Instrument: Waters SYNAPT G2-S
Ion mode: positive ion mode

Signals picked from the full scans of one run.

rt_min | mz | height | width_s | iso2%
1.89 | 359.209 | 2.2e2 | 1 | -
1.90 | 359.214 | 2.6e2 | 3 | -
1.96 | 125.106 | 2.7e2 | 2 | -
1.99 | 125.106 | 3.0e2 | 1 | -
2.01 | 359.215 | 2.2e2 | 2 | -
2.08 | 125.105 | 3.6e2 | 3 | -
2.09 | 359.211 | 2.2e2 | 2 | -
2.20 | 125.106 | 2.2e2 | 2 | -
2.20 | 359.214 | 2.1e2 | 3 | -
2.21 | 230.049 | 2.1e2 | 1 | -
2.22 | 359.208 | 2.2e2 | 1 | -
2.23 | 172.115 | 2.0e2 | 1 | -
2.31 | 125.105 | 3.5e2 | 4 | -
2.37 | 263.051 | 2.0e2 | 5 | -
2.42 | 125.104 | 2.2e2 | 2 | -
2.45 | 230.048 | 2.3e2 | 1 | -
2.46 | 125.105 | 4.0e2 | 2 | -
2.54 | 125.106 | 3.2e2 | 3 | -
2.59 | 359.210 | 2.3e2 | 4 | -
2.66 | 189.055 | 2.2e2 | 1 | -
2.69 | 125.108 | 4.4e2 | 2 | -
2.72 | 359.211 | 2.8e2 | 2 | -
2.82 | 125.106 | 4.1e2 | 1 | -
2.85 | 359.210 | 2.1e2 | 7 | -
2.93 | 172.113 | 2.0e2 | 1 | -
2.95 | 359.213 | 2.4e2 | 4 | -
2.96 | 125.106 | 2.5e2 | 4 | -
3.09 | 125.106 | 2.7e2 | 2 | -
3.14 | 359.211 | 2.6e2 | 1 | -
3.22 | 359.211 | 2.3e2 | 1 | -
3.27 | 359.215 | 2.2e2 | 1 | -
3.28 | 125.106 | 3.7e2 | 5 | -
3.41 | 292.954 | 2.8e2 | 3 | -
3.41 | 340.877 | 2.2e2 | 3 | -
3.43 | 268.994 | 3.8e2 | 4 | -
3.43 | 316.916 | 2.1e2 | 1 | -
3.48 | 125.106 | 2.2e2 | 1 | -
3.49 | 171.110 | 4.1e2 | 5 | -
3.54 | 195.062 | 2.0e2 | 4 | -
3.55 | 287.100 | 2.4e2 | 1 | -
